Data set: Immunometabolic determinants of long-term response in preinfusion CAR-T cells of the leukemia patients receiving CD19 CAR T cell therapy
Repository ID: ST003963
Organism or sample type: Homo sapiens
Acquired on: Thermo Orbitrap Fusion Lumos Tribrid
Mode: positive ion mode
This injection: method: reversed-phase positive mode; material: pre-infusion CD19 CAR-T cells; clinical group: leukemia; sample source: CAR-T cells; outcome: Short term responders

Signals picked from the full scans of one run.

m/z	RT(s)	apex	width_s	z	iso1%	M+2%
224.0683	114	2.7e5	12	-	-	-
150.0584	114	2.0e5	9	-	-	-
137.1324	115	1.1e6	5	-	-	-
371.0366	115	4.4e5	8	1	17	-
118.9426	115	9.4e5	13	-	-	-
107.0855	115	3.4e5	184	-	-	-
140.0704	116	1.7e5	12	-	-	-
126.1364	116	1.2e6	15	-	-	-
113.1072	116	7.5e5	6	-	-	-
137.0709	116	2.4e5	140	-	-	-
330.0731	116	1.7e5	5	-	-	-
360.0281	117	1.7e5	4	-	-	-
137.1324	118	1.1e6	4	-	-	-
135.1168	118	3.5e5	183	-	-	-
138.0548	118	3.3e5	27	-	-	-
118.9426	120	9.8e5	4	-	-	-
127.0390	120	8.4e5	22	-	-	-
113.1072	120	7.5e5	4	-	-	-
121.1012	120	2.4e5	182	-	-	-
112.0756	120	1.6e5	94	-	-	-
159.0277	122	1.2e6	7	-	-	-
359.0286	122	4.5e5	180	-	-	-
169.0607	122	2.2e5	69	-	-	-
132.0369	123	4.6e5	3	-	-	-
133.0428	123	1.6e5	5	-	-	-
183.0765	124	2.0e5	92	-	-	-
185.1174	124	1.7e5	20	-	-	-
137.0960	125	2.1e5	126	-	-	-
140.0704	125	1.7e5	5	-	-	-
137.1324	125	1.2e6	9	-	-	-
139.0501	125	4.7e5	11	-	-	-
130.0244	125	3.4e5	4	-	-	-
292.0053	125	2.8e5	8	-	-	-
437.0753	125	1.6e5	7	-	-	-
417.0695	126	1.1e6	5	1	13	-
179.0489	126	1.1e6	6	1	10	-
132.0370	126	1.0e6	5	-	-	-
197.0594	126	9.9e5	7	-	-	-
447.0302	126	9.7e5	5	1	14	-
402.0331	126	6.9e5	5	-	-	-
140.0088	126	5.2e5	6	-	-	-
160.0319	126	4.8e5	6	-	-	-
431.0583	126	4.5e5	7	-	-	-
267.0229	126	3.8e5	7	-	-	-
437.0281	126	3.5e5	6	-	-	-
281.0118	126	3.3e5	9	-	-	-
216.0329	126	2.7e5	4	-	-	-
113.0202	126	2.7e5	6	-	-	-
529.0351	126	2.7e5	5	-	-	-
205.9809	126	2.6e5	6	-	-	-
112.0139	126	2.3e5	6	-	-	-
114.0264	126	2.3e5	7	-	-	-
142.0214	126	2.2e5	4	-	-	-
259.0343	126	2.1e5	7	-	-	-
439.0516	126	1.8e5	5	-	-	-
424.0153	126	1.7e5	4	-	-	-
138.0661	126	1.7e5	35	-	-	-
446.0231	126	1.3e6	5	-	-	-
141.0151	126	1.0e6	5	-	-	-
295.9765	126	9.5e5	9	-	-	-
131.0307	126	9.2e5	4	-	-	-
113.0345	126	9.2e5	8	-	-	-
125.0363	126	7.3e5	52	-	-	-
241.0235	126	7.3e5	10	-	-	-
415.0935	126	5.1e5	4	1	21	-
151.0540	126	4.8e5	6	-	-	-
296.9841	126	4.3e5	7	-	-	-
218.0351	126	4.3e5	6	-	-	-
235.0154	126	3.4e5	6	-	-	-
123.1168	126	3.3e5	53	-	-	-
133.0431	126	2.8e5	4	-	-	-
303.9579	126	2.4e5	7	-	-	-
265.0342	126	2.2e5	8	-	-	-
223.9917	126	2.1e5	8	-	-	-
627.1103	126	1.6e5	4	-	-	-
202.0885	126	1.6e5	14	-	-	-
113.1072	127	7.5e5	8	-	-	-
129.0182	127	3.1e5	7	-	-	-
165.0658	127	2.1e5	150	-	-	-
193.1224	127	2.0e5	117	-	-	-
139.0025	127	1.9e5	7	-	-	-
215.0162	128	9.3e5	6	-	-	-
210.0609	128	4.0e5	8	-	-	-
441.9981	128	1.7e5	9	-	-	-
348.9558	129	2.2e5	12	-	-	-
137.1324	130	1.1e6	4	-	-	-
102.9703	131	3.7e5	50	-	-	-
113.0345	132	8.6e5	5	-	-	-
117.0546	132	2.5e5	133	-	-	-
135.9453	132	9.0e5	23	-	-	-
113.1072	133	7.7e5	6	-	-	-
141.0658	134	8.7e5	59	-	-	-
124.0393	134	8.2e5	6	-	-	-
241.1983	134	8.2e5	194	-	-	-
145.0680	134	4.6e5	123	-	-	-
138.0549	134	3.3e5	116	-	-	-
152.0318	134	1.8e5	5	-	-	-
129.0543	134	1.8e5	4	-	-	-
137.1324	135	1.0e6	5	-	-	-
114.0549	135	6.0e5	3	-	-	-
